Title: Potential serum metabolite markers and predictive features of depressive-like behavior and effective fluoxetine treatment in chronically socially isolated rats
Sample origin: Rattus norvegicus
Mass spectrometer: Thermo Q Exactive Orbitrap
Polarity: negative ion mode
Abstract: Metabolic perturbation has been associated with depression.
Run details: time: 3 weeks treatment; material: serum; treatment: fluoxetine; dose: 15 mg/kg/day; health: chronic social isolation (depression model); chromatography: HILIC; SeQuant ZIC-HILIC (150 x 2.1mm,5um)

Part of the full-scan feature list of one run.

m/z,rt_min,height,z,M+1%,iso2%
86.000,0.32,2.7e5,-,-,-
91.032,0.32,7.3e3,-,-,-
89.034,0.38,1.3e4,-,-,-
83.025,0.44,9.0e4,-,-,-
145.052,0.44,3.1e4,-,-,-
180.880,0.61,1.4e4,-,-,-
138.032,0.73,3.6e4,-,-,-
96.960,0.84,3.8e5,-,-,-
178.881,0.84,8.3e4,-,-,-
485.281,0.90,4.9e5,-,-,-
177.041,0.90,2.0e4,-,-,-
110.977,0.95,6.0e5,-,-,-
121.011,0.95,2.5e5,-,-,-
162.983,0.95,2.3e5,-,-,-
141.017,0.95,1.4e5,-,-,-
137.098,1.01,4.7e5,-,-,-
158.083,1.01,4.5e5,-,-,-
134.866,1.01,4.2e5,-,-,-
257.176,1.01,3.6e5,-,-,-
86.000,1.01,3.5e5,-,-,-
66.010,1.01,3.1e5,-,-,-
145.052,1.01,2.9e5,-,-,-
499.292,1.01,2.9e5,-,-,-
167.072,1.01,2.8e5,-,-,-
121.031,1.01,2.7e5,-,-,-
377.200,1.01,2.7e5,-,-,-
255.160,1.01,2.6e5,-,-,-
231.932,1.01,2.5e5,-,-,-
157.067,1.01,2.0e5,-,-,-
185.083,1.01,2.0e5,-,-,-
83.025,1.01,1.9e5,-,-,-
183.103,1.01,1.7e5,-,-,-
269.176,1.01,1.7e5,-,-,-
477.323,1.01,1.7e5,-,-,-
179.072,1.01,1.3e5,-,-,-
155.073,1.01,1.1e5,-,-,-
141.093,1.01,1.1e5,-,-,-
123.083,1.01,1.0e5,-,-,-
303.164,1.01,9.3e4,-,-,-
139.114,1.01,8.6e4,-,-,-
153.093,1.01,7.9e4,-,-,-
281.176,1.01,6.8e4,-,-,-
161.046,1.01,6.6e4,-,-,-
103.041,1.07,5.9e5,-,-,-
126.937,1.07,3.7e5,-,-,-
116.909,1.07,3.7e5,-,-,-
118.906,1.07,3.5e5,-,-,-
291.066,1.07,3.3e5,-,-,-
131.036,1.07,2.8e5,-,-,-
128.934,1.07,2.2e5,-,-,-
75.009,1.07,1.7e5,-,-,-
135.972,1.07,1.2e5,-,-,-
120.903,1.07,1.1e5,-,-,-
134.896,1.13,3.4e5,-,-,-
96.010,1.13,2.7e5,-,-,-
116.930,1.13,1.9e5,-,-,-
146.967,1.13,1.6e5,-,-,-
136.893,1.13,9.3e4,-,-,-
183.005,1.13,9.1e4,-,-,-
135.896,1.13,3.5e4,-,-,-
340.159,1.13,1.8e4,-,-,-
281.099,1.18,8.1e4,-,-,-
219.107,1.18,2.5e4,-,-,-
63.992,1.18,2.5e4,-,-,-
221.013,1.18,2.5e4,-,-,-
62.985,1.18,1.3e4,-,-,-
187.135,1.24,6.1e5,1,11,-
181.088,1.24,4.7e5,-,-,-
335.223,1.24,4.4e5,-,-,-
281.012,1.24,1.6e5,-,-,-
271.228,1.30,5.6e5,-,-,-
159.104,1.30,5.4e5,-,-,-
468.260,1.30,2.8e5,-,-,-
451.270,1.30,2.1e5,-,-,-
171.067,1.30,1.8e5,-,-,-
215.129,1.30,1.5e5,-,-,-
195.030,1.30,1.4e5,-,-,-
227.130,1.30,9.4e4,-,-,-
125.930,1.30,9.0e4,-,-,-
299.259,1.30,8.2e4,-,-,-
61.990,1.30,2.0e4,-,-,-
140.988,1.30,1.8e4,-,-,-
201.114,1.36,6.0e5,-,-,-
143.072,1.36,5.1e5,-,-,-
203.130,1.36,2.4e5,-,-,-
351.218,1.36,2.2e5,-,-,-
199.098,1.36,2.1e5,-,-,-
145.088,1.36,1.9e5,-,-,-
225.114,1.36,1.9e5,-,-,-
155.109,1.36,1.2e5,-,-,-
125.098,1.36,1.1e5,-,-,-
243.124,1.36,1.0e5,-,-,-
204.031,1.36,4.6e4,-,-,-
267.124,1.36,4.5e4,-,-,-
194.083,1.36,4.3e4,-,-,-
149.026,1.36,3.4e4,-,-,-
251.128,1.36,3.1e4,-,-,-
257.140,1.36,3.0e4,-,-,-
239.130,1.36,2.8e4,-,-,-
365.237,1.41,3.4e5,-,-,-
215.074,1.41,2.2e5,-,-,-
163.041,1.41,2.1e5,-,-,-
83.025,1.41,2.1e5,-,-,-
130.089,1.41,1.0e5,-,-,-
134.001,1.41,3.8e4,-,-,-
283.155,1.41,3.3e4,-,-,-
225.062,1.41,3.1e4,-,-,-
118.017,1.41,1.8e4,-,-,-
156.068,1.47,3.7e5,-,-,-
134.866,1.47,2.6e5,-,-,-
121.031,1.53,5.0e5,-,-,-
162.983,1.53,9.6e4,-,-,-
135.031,1.58,5.0e5,-,-,-
126.937,1.58,4.7e5,-,-,-
143.036,1.58,3.4e5,-,-,-
157.051,1.58,2.2e5,-,-,-
173.046,1.58,1.4e5,-,-,-
128.037,1.58,1.2e5,-,-,-
89.033,1.63,5.8e5,-,-,-
89.048,1.63,4.8e5,-,-,-
162.895,1.63,2.4e5,-,-,-
160.898,1.63,2.2e5,-,-,-
128.934,1.63,2.1e5,-,-,-
195.811,1.63,7.7e4,-,-,-
230.104,1.69,3.5e5,-,-,-
134.896,1.69,2.0e5,-,-,-
85.030,1.69,1.8e5,-,-,-
203.093,1.69,1.3e5,-,-,-
72.993,1.69,7.5e4,-,-,-
197.809,1.69,6.4e4,-,-,-
160.062,1.74,5.9e5,-,-,-
225.044,1.74,5.3e5,-,-,-
245.049,1.74,4.3e5,-,-,-
363.018,1.74,3.7e5,-,-,-
136.864,1.74,1.2e5,-,-,-
337.039,1.79,4.7e5,-,-,-
265.075,1.79,4.1e5,-,-,-
188.950,1.79,2.0e5,-,-,-
324.000,1.79,1.8e5,-,-,-
221.013,1.79,1.8e5,-,-,-
231.068,1.79,1.1e5,-,-,-
389.091,1.85,4.5e5,-,-,-
250.112,1.85,3.7e5,-,-,-
101.025,1.85,2.5e5,-,-,-
100.935,1.85,1.8e5,-,-,-
216.088,1.85,1.3e5,-,-,-
159.031,1.85,5.6e4,-,-,-
73.029,1.90,6.0e5,-,-,-
89.047,1.90,3.5e5,-,-,-
230.013,1.90,1.9e5,-,-,-
185.119,1.90,3.3e4,-,-,-
359.109,1.96,5.1e5,-,-,-
99.010,2.02,5.1e5,-,-,-
247.028,2.02,3.9e5,-,-,-
231.033,2.02,3.7e5,-,-,-
429.195,2.02,3.0e5,1,16,-
243.033,2.02,2.9e5,-,-,-
89.035,2.02,2.6e5,-,-,-
117.057,2.02,2.4e5,-,-,-
191.998,2.02,1.9e5,-,-,-
75.034,2.02,1.9e5,-,-,-
192.982,2.02,1.8e5,-,-,-
274.039,2.02,1.6e5,-,-,-
152.987,2.02,1.6e5,-,-,-
80.966,2.02,1.5e5,-,-,-
177.024,2.02,1.2e5,-,-,-
289.038,2.02,1.0e5,-,-,-
261.043,2.02,6.5e4,-,-,-
257.028,2.07,4.0e5,-,-,-
216.945,2.07,3.5e5,-,-,-
89.032,2.07,1.7e5,-,-,-
172.955,2.07,1.3e5,-,-,-
885.550,2.07,7.8e4,-,-,-
175.025,2.07,5.2e4,-,-,-
273.002,2.07,4.8e4,-,-,-
89.043,2.07,4.5e4,-,-,-
482.294,2.07,4.0e4,-,-,-
325.004,2.07,3.7e4,-,-,-
201.998,2.12,4.7e4,-,-,-
653.301,2.12,4.3e4,-,-,-
250.072,2.18,3.3e5,1,13,-
320.117,2.18,1.5e5,-,-,-
173.083,2.18,5.0e4,-,-,-
187.062,2.18,3.7e4,-,-,-
280.920,2.18,3.3e4,-,-,-
464.301,2.23,5.1e5,-,-,-
157.902,2.23,5.1e5,-,-,-
91.004,2.23,3.8e5,-,-,-
74.025,2.23,2.1e5,-,-,-
190.036,2.23,1.4e5,-,-,-
309.007,2.23,1.0e5,-,-,-
197.809,2.23,9.0e4,-,-,-
173.027,2.23,7.4e4,-,-,-
158.902,2.23,5.8e4,-,-,-
93.010,2.23,5.2e4,-,-,-
199.806,2.23,4.5e4,-,-,-
278.923,2.23,4.5e4,-,-,-
160.843,2.23,3.9e4,-,-,-
162.840,2.23,3.0e4,-,-,-
216.981,2.29,2.5e5,-,-,-
137.025,2.29,1.3e5,-,-,-
144.031,2.29,7.7e4,-,-,-
96.961,2.34,1.4e5,-,-,-
258.044,2.34,9.1e4,-,-,-
99.046,2.34,9.0e4,-,-,-
114.021,2.34,2.8e4,-,-,-
217.053,2.40,5.5e5,-,-,-
135.046,2.40,4.5e5,-,-,-
258.062,2.40,1.4e5,-,-,-
119.051,2.40,9.9e4,-,-,-
190.052,2.40,5.7e4,-,-,-
209.067,2.40,3.3e4,-,-,-
251.059,2.45,3.1e5,-,-,-
349.002,2.45,2.4e5,-,-,-
215.104,2.45,2.2e5,-,-,-
259.130,2.45,9.7e4,-,-,-
218.021,2.45,5.8e4,-,-,-
146.047,2.51,4.2e5,-,-,-
134.896,2.51,2.4e5,-,-,-
202.073,2.51,1.2e5,-,-,-
363.076,2.51,1.1e5,-,-,-
491.229,2.51,7.2e4,-,-,-
116.052,2.51,7.2e4,-,-,-
258.008,2.51,4.2e4,-,-,-
337.075,2.51,3.7e4,-,-,-
635.453,2.56,4.1e5,1,40,-
187.043,2.56,3.2e5,1,6,-
262.986,2.56,1.7e5,-,-,-
102.021,2.56,1.5e5,-,-,-
148.992,2.56,1.2e5,-,-,-
74.025,2.56,8.5e4,-,-,-
135.031,2.56,5.5e4,-,-,-
698.449,2.56,4.8e4,-,-,-
140.997,2.56,4.6e4,-,-,-
135.896,2.56,3.2e4,-,-,-
493.244,2.56,3.0e4,-,-,-
115.022,2.56,2.7e4,-,-,-
198.024,2.56,2.3e4,-,-,-
210.024,2.62,5.3e5,-,-,-
233.103,2.62,2.4e5,-,-,-
218.013,2.62,1.8e5,-,-,-
670.417,2.62,1.3e5,1,60,-
186.046,2.62,7.9e4,-,-,-
111.021,2.62,7.2e4,-,-,-
218.067,2.62,7.1e4,-,-,-
496.274,2.62,6.9e4,-,-,-
195.811,2.62,6.8e4,-,-,-
136.893,2.62,6.4e4,-,-,-
235.009,2.62,4.5e4,-,-,-
395.008,2.62,4.0e4,-,-,-
645.396,2.62,3.9e4,-,-,-
204.982,2.67,5.3e5,-,-,-
263.044,2.67,5.3e5,-,-,-
227.068,2.67,5.3e5,-,-,-
315.083,2.67,2.5e5,-,-,-
256.065,2.67,2.0e5,-,-,-
290.063,2.67,2.0e5,-,-,-
265.041,2.67,1.6e5,-,-,-
273.065,2.67,1.4e5,-,-,-
605.406,2.67,1.3e5,-,-,-
204.088,2.67,7.4e4,-,-,-
697.417,2.67,6.4e4,-,-,-
157.873,2.67,4.7e4,-,-,-
172.041,2.67,3.1e4,-,-,-
86.988,2.67,2.3e4,-,-,-
184.062,2.67,2.1e4,-,-,-
642.386,2.73,4.2e5,1,35,10
615.367,2.73,4.0e5,1,32,38
142.052,2.73,2.7e5,-,-,-
71.014,2.73,2.7e5,-,-,-
745.421,2.73,2.0e5,-,-,-
64.379,2.73,1.8e5,-,-,-
105.020,2.73,1.7e5,-,-,-
133.015,2.73,1.4e5,-,-,-
89.048,2.73,1.3e5,-,-,-
205.036,2.73,1.1e5,-,-,-
203.998,2.73,5.4e4,-,-,-
157.013,2.73,2.9e4,-,-,-
138.021,2.73,2.5e4,-,-,-
188.987,2.73,1.9e4,-,-,-
252.088,2.78,5.2e5,1,23,-
189.058,2.78,4.6e5,-,-,-
137.037,2.78,3.7e5,-,-,-
242.013,2.78,3.5e5,-,-,-
577.375,2.78,2.8e5,1,36,-
177.041,2.78,2.4e5,-,-,-
174.078,2.78,1.9e5,-,-,-
400.050,2.78,1.5e5,-,-,-
145.052,2.78,1.4e5,-,-,-
72.993,2.78,1.4e5,-,-,-
168.068,2.78,1.3e5,-,-,-
203.057,2.78,1.1e5,-,-,-
124.078,2.78,8.5e4,-,-,-
151.041,2.78,8.0e4,-,-,-
262.003,2.78,7.7e4,-,-,-
80.966,2.78,6.6e4,-,-,-
271.130,2.78,5.9e4,-,-,-
159.067,2.78,4.6e4,-,-,-
389.218,2.78,4.3e4,-,-,-
306.995,2.78,3.6e4,-,-,-
61.989,2.78,3.6e4,-,-,-
219.014,2.78,3.5e4,-,-,-
276.055,2.78,3.4e4,-,-,-
172.992,2.78,2.7e4,-,-,-
63.993,2.78,2.2e4,-,-,-
202.073,2.84,2.7e5,-,-,-
243.064,2.84,2.5e5,-,-,-
708.434,2.84,1.4e5,1,43,-
161.023,2.84,1.0e5,-,-,-
503.084,2.84,1.0e5,-,-,-
219.069,2.84,9.7e4,-,-,-
549.343,2.84,9.4e4,-,-,-
806.416,2.84,9.1e4,-,-,-
119.040,2.84,5.2e4,-,-,-
347.117,2.89,3.9e5,-,-,-
611.069,2.89,2.6e5,-,-,-
680.402,2.89,2.2e5,-,-,-
494.258,2.89,1.1e5,-,-,-
247.028,2.89,1.1e5,-,-,-
146.062,2.89,7.9e4,-,-,-
131.039,2.89,6.3e4,-,-,-
254.013,2.89,6.1e4,-,-,-
208.065,2.89,5.8e4,-,-,-
514.011,2.95,5.2e5,-,-,-
593.344,2.95,3.6e5,1,36,-
134.039,2.95,3.6e5,-,-,-
133.031,2.95,2.5e5,-,-,-
456.061,2.95,2.2e5,-,-,-
467.022,2.95,1.9e5,-,-,-
164.013,2.95,1.6e5,-,-,-
279.060,2.95,1.5e5,-,-,-
178.028,2.95,1.4e5,-,-,-
132.869,2.95,1.3e5,-,-,-
484.001,2.95,1.2e5,-,-,-
153.020,2.95,9.5e4,-,-,-
129.034,2.95,9.2e4,-,-,-
108.047,2.95,8.8e4,-,-,-
79.957,2.95,5.3e4,-,-,-
68.253,2.95,4.5e4,-,-,-
136.864,2.95,3.8e4,-,-,-
231.088,2.95,3.2e4,-,-,-
96.961,2.95,2.0e4,-,-,-
99.927,2.95,1.9e4,-,-,-
295.034,2.95,1.8e4,-,-,-
268.997,3.00,5.9e5,-,-,-
179.003,3.00,5.3e5,-,-,-
258.008,3.00,4.2e5,-,-,-
187.026,3.00,3.0e5,-,-,-
233.013,3.00,2.4e5,-,-,-
190.073,3.00,2.0e5,-,-,-
162.057,3.00,1.5e5,-,-,-
164.052,3.00,1.5e5,-,-,-
89.035,3.00,1.3e5,-,-,-
227.961,3.00,1.2e5,-,-,-
248.078,3.00,1.1e5,-,-,-
305.124,3.00,1.0e5,-,-,-
188.057,3.00,8.6e4,-,-,-
218.067,3.00,6.9e4,-,-,-
166.010,3.00,6.9e4,-,-,-
237.044,3.00,6.1e4,-,-,-
364.997,3.00,5.5e4,-,-,-
263.092,3.00,4.9e4,-,-,-
527.297,3.00,4.5e4,-,-,-
232.976,3.00,4.2e4,-,-,-
143.036,3.00,4.0e4,-,-,-
144.046,3.00,3.7e4,-,-,-
556.299,3.00,3.3e4,-,-,-
164.892,3.00,2.6e4,-,-,-
185.995,3.00,2.5e4,-,-,-
292.122,3.00,2.1e4,-,-,-
223.065,3.00,2.0e4,-,-,-
196.023,3.00,1.8e4,-,-,-
315.048,3.06,4.0e5,-,-,-
363.166,3.06,1.6e5,-,-,-
191.039,3.06,1.5e5,-,-,-
213.013,3.06,3.2e4,-,-,-
278.099,3.06,2.6e4,-,-,-
240.034,3.11,3.4e5,-,-,-
230.013,3.11,1.7e5,-,-,-
201.089,3.11,1.1e5,-,-,-
173.010,3.11,8.8e4,-,-,-
197.013,3.11,6.3e4,-,-,-
270.059,3.11,4.2e4,-,-,-
279.091,3.11,2.6e4,-,-,-
135.021,3.11,2.5e4,-,-,-
282.936,3.11,2.0e4,-,-,-
115.922,3.16,9.2e4,-,-,-
110.959,3.16,7.5e4,-,-,-
431.210,3.16,4.9e4,-,-,-
414.096,3.16,3.9e4,-,-,-
228.034,3.16,3.1e4,-,-,-
239.077,3.22,2.5e5,-,-,-
247.063,3.22,1.8e5,-,-,-
133.993,3.22,1.4e5,-,-,-
513.014,3.22,8.1e4,-,-,-
197.809,3.22,7.3e4,-,-,-
287.023,3.22,6.4e4,-,-,-
160.843,3.22,3.1e4,-,-,-
147.031,3.27,2.7e5,-,-,-
224.804,3.27,9.1e4,-,-,-
